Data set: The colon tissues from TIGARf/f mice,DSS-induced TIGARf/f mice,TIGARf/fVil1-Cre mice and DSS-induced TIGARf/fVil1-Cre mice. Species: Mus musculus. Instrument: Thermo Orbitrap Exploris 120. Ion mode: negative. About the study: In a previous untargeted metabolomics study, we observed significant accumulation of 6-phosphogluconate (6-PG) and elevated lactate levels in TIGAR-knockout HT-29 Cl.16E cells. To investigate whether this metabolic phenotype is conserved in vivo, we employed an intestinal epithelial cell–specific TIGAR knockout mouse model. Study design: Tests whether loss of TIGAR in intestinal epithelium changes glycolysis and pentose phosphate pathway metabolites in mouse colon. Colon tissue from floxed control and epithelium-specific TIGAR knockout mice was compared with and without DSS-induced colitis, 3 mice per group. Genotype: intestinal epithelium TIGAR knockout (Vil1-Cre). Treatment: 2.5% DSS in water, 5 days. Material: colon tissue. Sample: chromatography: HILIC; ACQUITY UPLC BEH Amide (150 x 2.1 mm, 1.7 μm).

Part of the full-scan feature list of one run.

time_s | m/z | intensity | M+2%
231 | 578.346 | 1.3e6 | -
231 | 168.836 | 1.3e6 | -
231 | 172.830 | 1.1e6 | 43
231 | 197.852 | 2.3e5 | -
231 | 195.855 | 2.0e5 | -
231 | 630.376 | 1.8e5 | -
231 | 245.895 | 1.8e5 | -
231 | 163.840 | 1.7e5 | -
231 | 176.826 | 1.5e5 | -
231 | 608.393 | 8.8e5 | -
231 | 557.321 | 5.9e5 | -
231 | 243.899 | 5.2e5 | -
231 | 530.302 | 5.1e5 | 34
231 | 596.393 | 4.9e5 | 8
231 | 636.349 | 4.7e5 | 10
231 | 216.880 | 1.5e5 | -
231 | 626.346 | 9.6e5 | 12
231 | 480.309 | 6.6e5 | -
232 | 537.331 | 1.1e6 | 5
232 | 606.378 | 5.6e5 | -
232 | 120.032 | 4.0e5 | -
232 | 479.278 | 2.3e5 | -
232 | 159.056 | 2.3e5 | -
232 | 680.355 | 2.2e5 | -
232 | 640.336 | 2.3e5 | 40
232 | 667.355 | 2.1e5 | -
232 | 466.091 | 2.0e5 | -
233 | 604.361 | 7.9e5 | -
233 | 206.049 | 6.0e5 | -
233 | 112.986 | 5.7e5 | -
233 | 740.369 | 4.7e5 | -
233 | 552.330 | 2.3e5 | -
233 | 765.514 | 1.8e5 | -
233 | 610.373 | 2.4e5 | -
233 | 746.384 | 1.7e5 | -
234 | 131.071 | 3.2e5 | -
234 | 583.337 | 3.1e5 | -
234 | 563.347 | 7.7e5 | -
234 | 506.325 | 4.0e5 | -
234 | 662.365 | 3.0e5 | -
234 | 556.318 | 2.8e5 | -
234 | 146.966 | 1.4e6 | -
234 | 170.833 | 1.3e6 | -
234 | 168.836 | 8.2e5 | -
234 | 172.830 | 8.1e5 | 44
234 | 169.834 | 4.6e5 | -
234 | 243.899 | 4.4e5 | -
234 | 167.837 | 3.8e5 | -
234 | 171.831 | 2.1e5 | -
234 | 551.347 | 1.9e5 | -
235 | 131.071 | 5.1e5 | -
235 | 581.322 | 2.8e5 | -
235 | 660.349 | 2.0e5 | -
235 | 566.346 | 1.7e5 | -
235 | 269.139 | 1.6e5 | -
235 | 176.843 | 1.6e5 | -
235 | 561.331 | 5.8e5 | -
235 | 392.119 | 4.6e5 | -
235 | 504.309 | 3.9e5 | -
235 | 639.326 | 2.6e5 | -
235 | 526.314 | 2.5e5 | -
235 | 85.029 | 2.3e5 | -
235 | 718.352 | 2.2e5 | -
235 | 171.986 | 2.2e5 | -
235 | 255.968 | 1.7e5 | -
235 | 297.244 | 1.6e5 | -
236 | 191.020 | 9.1e5 | -
236 | 498.355 | 4.9e5 | 27
236 | 287.994 | 4.8e5 | -
236 | 99.009 | 4.6e5 | -
236 | 94.981 | 4.4e5 | -
236 | 140.986 | 2.9e5 | -
236 | 249.150 | 2.1e5 | -
236 | 696.358 | 1.7e5 | -
236 | 712.335 | 6.9e5 | 14
236 | 243.018 | 6.1e5 | -
236 | 238.948 | 3.6e5 | -
236 | 211.929 | 3.3e5 | -
236 | 582.342 | 3.0e5 | -
236 | 89.024 | 2.9e5 | -
236 | 470.324 | 2.6e5 | -
236 | 84.009 | 1.7e5 | -
236 | 794.338 | 1.7e5 | -
236 | 1032.661 | 1.7e5 | -
236 | 756.486 | 1.6e5 | -
236 | 1049.678 | 1.2e6 | -
236 | 566.383 | 8.6e5 | -
236 | 652.324 | 3.5e5 | -
236 | 612.306 | 3.0e5 | 36
236 | 115.999 | 2.8e5 | -
236 | 93.021 | 2.3e5 | -
236 | 138.588 | 2.3e5 | -
236 | 1025.632 | 1.7e5 | 68
236 | 450.298 | 2.5e5 | -
236 | 957.632 | 1.9e5 | -
236 | 729.469 | 1.8e5 | -
236 | 442.292 | 1.8e5 | -
237 | 112.986 | 5.8e5 | -
237 | 524.278 | 2.1e5 | -
237 | 155.021 | 1.8e5 | -
237 | 541.333 | 5.9e5 | -
237 | 513.311 | 3.6e5 | -
237 | 425.123 | 2.5e5 | -
237 | 213.017 | 2.0e5 | -
237 | 500.278 | 4.3e5 | -
237 | 535.315 | 1.9e5 | -
238 | 460.283 | 5.6e5 | -
238 | 523.315 | 1.6e5 | -
238 | 171.831 | 3.4e5 | -
238 | 478.294 | 8.4e5 | -
238 | 518.287 | 2.6e5 | -
239 | 169.834 | 8.4e5 | -
239 | 271.228 | 1.6e5 | -
239 | 209.046 | 2.6e5 | -
240 | 209.949 | 1.2e6 | 14
240 | 167.837 | 6.1e5 | -
240 | 216.880 | 5.0e5 | -
240 | 171.885 | 3.7e5 | -
240 | 218.877 | 3.0e5 | -
240 | 245.895 | 9.2e5 | -
240 | 509.300 | 1.9e5 | -
240 | 422.267 | 1.6e5 | -
240 | 244.897 | 2.5e5 | -
240 | 198.904 | 1.7e5 | -
240 | 189.862 | 1.6e5 | -
241 | 190.859 | 7.3e5 | -
241 | 217.878 | 3.1e5 | -
241 | 506.325 | 2.8e5 | -
241 | 452.278 | 1.1e6 | -
241 | 216.781 | 1.8e5 | -
242 | 524.278 | 1.2e6 | -
242 | 504.310 | 3.1e5 | -
242 | 614.368 | 1.7e5 | -
242 | 885.549 | 1.9e5 | 14
242 | 883.534 | 1.7e5 | -
242 | 565.287 | 2.1e5 | -
243 | 562.313 | 4.5e5 | -
243 | 638.299 | 1.5e5 | -
243 | 304.104 | 5.2e5 | -
243 | 502.295 | 4.6e5 | -
243 | 370.069 | 3.9e5 | -
243 | 741.146 | 1.9e5 | -
244 | 857.518 | 2.6e5 | -
244 | 85.004 | 1.3e6 | -
244 | 560.297 | 2.6e5 | -
244 | 466.294 | 4.5e5 | -
245 | 466.330 | 2.8e5 | -
245 | 120.032 | 3.6e5 | -
245 | 476.278 | 1.0e6 | -
245 | 214.783 | 1.8e5 | -
246 | 464.314 | 5.6e5 | -
246 | 598.373 | 5.6e5 | 6
246 | 534.281 | 3.5e5 | -
246 | 537.256 | 1.8e5 | -
246 | 184.000 | 4.7e5 | -
246 | 140.010 | 4.4e5 | -
247 | 586.336 | 2.4e5 | -
247 | 172.098 | 1.5e5 | -
247 | 93.021 | 2.1e5 | -
247 | 450.262 | 6.4e5 | -
247 | 120.032 | 3.3e5 | -
248 | 438.299 | 6.5e5 | 4
248 | 369.228 | 6.4e5 | -
248 | 939.642 | 6.0e5 | 48
248 | 963.686 | 4.8e5 | 19
248 | 966.659 | 4.0e5 | 20
249 | 197.852 | 1.2e6 | -
249 | 195.855 | 8.9e5 | -
249 | 144.866 | 6.0e5 | -
249 | 192.856 | 4.7e5 | -
249 | 219.978 | 3.1e5 | -
249 | 244.897 | 2.3e5 | -
249 | 117.056 | 2.3e5 | -
249 | 199.850 | 6.8e5 | -
249 | 119.947 | 3.5e5 | -
249 | 162.042 | 1.7e5 | -
249 | 83.025 | 1.7e5 | -
250 | 122.976 | 8.0e5 | -
250 | 570.341 | 6.1e5 | 6
250 | 119.947 | 3.8e5 | -
251 | 115.015 | 3.5e5 | -
251 | 158.021 | 3.5e5 | -
251 | 119.947 | 4.0e5 | -
252 | 87.009 | 3.8e5 | -
253 | 119.947 | 4.7e5 | -
253 | 407.280 | 2.2e5 | -
253 | 120.032 | 3.2e5 | -
253 | 224.023 | 1.6e5 | -
254 | 383.094 | 2.4e5 | -
254 | 85.004 | 1.4e6 | -
254 | 122.976 | 1.1e6 | -
254 | 119.947 | 5.2e5 | -
254 | 114.031 | 4.2e5 | -
254 | 97.004 | 3.4e5 | -
254 | 116.929 | 3.1e5 | -
254 | 242.014 | 2.2e5 | -
254 | 121.944 | 1.8e5 | -
254 | 214.995 | 1.8e5 | -
254 | 87.009 | 8.2e5 | -
254 | 89.024 | 3.3e5 | -
